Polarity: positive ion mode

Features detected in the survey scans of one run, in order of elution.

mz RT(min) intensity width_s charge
112.517 12.20 2.0e1 4 -
117.962 12.20 1.6e1 5 -
110.521 12.20 7.1e0 3 -
178.985 12.20 5.8e0 4 -
113.016 12.21 2.3e1 24 -
130.968 12.21 1.9e1 14 -
125.970 12.21 9.3e0 7 -
458.352 12.22 1.3e1 3 -
143.964 12.23 4.0e1 9 -
145.956 12.23 2.1e1 5 -
100.011 12.24 1.2e1 8 -
182.978 12.24 2.8e1 4 -
261.232 12.24 1.2e1 8 -
140.955 12.25 1.0e1 9 -
140.995 12.27 2.2e1 8 -
297.148 12.27 1.2e1 4 -
595.262 12.27 6.1e0 4 -
165.984 12.29 1.5e1 6 -
140.958 12.30 1.2e1 5 -
153.960 12.30 7.6e0 4 -
542.420 12.30 6.1e0 4 -
128.950 12.30 2.0e1 6 -
126.964 12.30 8.1e0 4 -
410.352 12.31 1.4e1 4 -
101.074 12.31 1.3e1 5 -
305.271 12.31 1.3e1 7 -
399.259 12.32 4.3e1 3 -
110.019 12.32 3.7e1 65 -
350.313 12.32 1.5e1 5 -
243.884 12.32 1.3e1 7 -
153.990 12.32 7.1e0 4 -
167.988 12.33 6.1e0 5 -
143.961 12.34 3.6e1 8 -
142.965 12.34 8.1e0 4 -
111.980 12.35 1.6e1 3 -
480.315 12.37 3.8e1 10 -
433.241 12.37 1.6e1 5 -
517.376 12.38 1.1e1 5 -
282.913 12.38 8.1e0 6 -
159.968 12.38 8.1e0 7 -
195.996 12.38 6.1e0 5 -
288.636 12.39 5.9e0 6 -
149.029 12.39 5.1e0 4 -
371.270 12.40 1.4e1 4 -
172.002 12.40 7.1e0 5 -
138.980 12.41 1.2e1 5 -
169.982 12.41 9.1e0 8 -
115.966 12.42 2.8e1 23 -
149.985 12.42 7.1e0 4 -
140.998 12.43 3.0e1 11 -
101.511 12.43 8.0e0 7 -
108.024 12.43 6.1e0 3 -
223.992 12.44 2.0e1 6 -
481.318 12.45 9.1e0 3 -
605.436 12.45 9.1e0 10 -
349.294 12.45 8.1e0 4 -
143.963 12.46 3.6e1 12 -
142.991 12.46 1.5e1 4 -
274.865 12.46 1.2e1 4 -
557.463 12.46 8.1e0 5 -
335.262 12.47 2.1e1 8 -
117.963 12.47 1.6e1 6 -
149.024 12.48 2.3e1 11 -
165.990 12.49 2.2e1 4 -
130.972 12.49 1.6e1 8 -
140.955 12.49 1.3e1 4 -
128.960 12.50 2.3e1 4 -
111.980 12.50 7.5e0 4 -
102.131 12.50 5.6e0 8 -
512.422 12.51 4.1e1 16 1
256.919 12.51 6.9e0 4 -
151.975 12.51 6.5e0 5 -
495.399 12.52 1.1e1 4 -
556.447 12.53 2.6e1 10 -
101.073 12.53 1.4e1 8 -
154.970 12.53 1.2e1 4 -
518.378 12.53 1.1e1 3 -
433.229 12.53 1.0e1 3 -
114.972 12.54 6.1e0 2 -
113.964 12.55 3.9e1 11 -
138.979 12.55 8.3e0 3 -
451.378 12.56 1.8e1 4 -
301.147 12.56 1.2e1 5 -
195.996 12.56 6.1e0 5 -
335.257 12.57 2.1e1 5 -
117.959 12.57 1.2e1 7 -
111.521 12.57 4.4e1 55 -
165.985 12.57 1.6e1 7 -
600.465 12.57 1.1e1 6 -
101.966 12.57 7.8e0 7 -
102.127 12.60 6.1e0 2 -
474.350 12.61 1.2e1 5 -
471.237 12.61 9.1e0 5 -
509.300 12.62 1.3e1 3 -
313.911 12.62 9.1e0 6 -
556.450 12.63 1.9e1 5 -
557.444 12.63 1.3e1 6 -
489.272 12.63 1.3e1 4 -
149.027 12.63 2.4e1 8 -
223.988 12.63 1.7e1 5 -
424.364 12.63 1.7e1 8 -
473.349 12.65 4.7e1 19 -
468.398 12.65 4.6e1 16 -
186.986 12.65 2.4e1 3 -
111.977 12.65 1.1e1 7 -
128.951 12.66 2.2e1 6 -
145.958 12.66 1.1e1 3 -
101.009 12.66 7.9e0 8 -
241.890 12.67 2.5e1 16 -
565.203 12.67 1.2e1 4 -
256.920 12.67 1.0e1 3 -
430.329 12.68 2.0e1 6 -
469.394 12.68 1.3e1 7 -
137.973 12.68 1.3e1 5 -
482.404 12.68 1.7e1 5 -
100.013 12.69 1.4e1 3 -
112.973 12.69 6.6e0 7 -
169.972 12.69 5.4e0 4 -
110.523 12.70 6.1e0 6 -
100.961 12.70 5.3e0 3 -
117.963 12.71 1.4e1 7 -
101.009 12.71 8.1e0 4 -
113.969 12.72 3.0e1 4 -
163.993 12.73 7.0e0 3 -
114.014 12.74 1.1e1 4 -
509.293 12.75 3.5e1 8 -
102.124 12.75 1.1e1 5 -
380.329 12.75 8.1e0 5 -
338.278 12.76 2.9e1 8 -
137.967 12.76 1.0e1 3 -
605.209 12.77 6.1e0 4 -
604.206 12.78 5.4e0 4 -
363.312 12.79 2.9e1 6 -
142.985 12.79 1.4e1 3 -
113.964 12.79 3.2e1 3 -
100.009 12.79 1.3e1 6 -
489.268 12.79 1.2e1 3 -
471.239 12.79 1.0e1 5 -
115.965 12.80 2.7e1 6 -
126.958 12.81 7.3e0 4 -
407.335 12.82 2.2e1 6 -
338.285 12.82 2.1e1 4 -
144.987 12.82 1.0e1 4 -
284.913 12.82 9.2e0 3 -
158.967 12.83 3.9e1 3 -
241.888 12.83 2.5e1 4 -
130.965 12.83 1.3e1 6 -
101.509 12.84 1.1e1 8 -
167.991 12.84 6.1e0 6 -
385.296 12.84 3.8e1 12 -
451.371 12.84 1.5e1 5 -
112.968 12.84 9.6e0 6 -
165.989 12.85 2.2e1 12 -
100.012 12.85 1.3e1 10 -
158.964 12.86 4.1e1 30 -
113.966 12.87 3.0e1 25 -
128.961 12.87 1.5e1 5 -
334.308 12.87 1.0e1 6 -
100.957 12.87 8.1e0 3 -
149.994 12.87 7.3e0 5 -
562.204 12.87 5.4e0 6 -
113.021 12.89 2.3e1 4 -
394.369 12.89 2.2e1 3 -
228.232 12.89 7.1e0 5 -
588.365 12.89 5.1e0 5 -
424.371 12.90 2.0e1 5 -
340.354 12.90 1.1e1 4 -
143.963 12.90 4.7e1 5 -
142.990 12.90 1.4e1 4 -
531.400 12.91 1.0e1 5 -
163.991 12.91 8.1e0 3 -
111.520 12.92 4.1e1 18 -
115.968 12.92 2.9e1 8 -
110.523 12.93 6.1e0 4 -
140.997 12.94 4.1e1 5 -
335.269 12.94 1.5e1 7 -
570.461 12.95 1.4e1 4 -
243.888 12.96 2.9e1 11 -
102.127 12.96 6.1e0 7 -
489.264 12.99 1.5e1 7 -
319.293 12.99 7.1e0 3 -
491.167 13.00 1.5e1 3 -
101.072 13.00 1.4e1 5 -
491.281 13.00 1.3e1 7 -
163.994 13.00 7.0e0 5 -
156.989 13.01 1.5e1 7 -
590.433 13.01 1.1e1 5 -
101.009 13.01 7.0e0 4 -
465.223 13.02 1.5e1 4 -
140.955 13.02 1.2e1 3 -
385.291 13.03 2.8e1 4 -
394.361 13.03 1.7e1 3 -
241.890 13.04 2.8e1 4 -
124.963 13.04 6.1e0 3 -
531.399 13.05 2.0e1 4 -
553.424 13.05 7.0e0 5 -
491.263 13.06 2.3e1 3 -
125.973 13.06 1.2e1 5 -
243.889 13.07 3.5e1 10 -
570.460 13.07 2.1e1 3 -
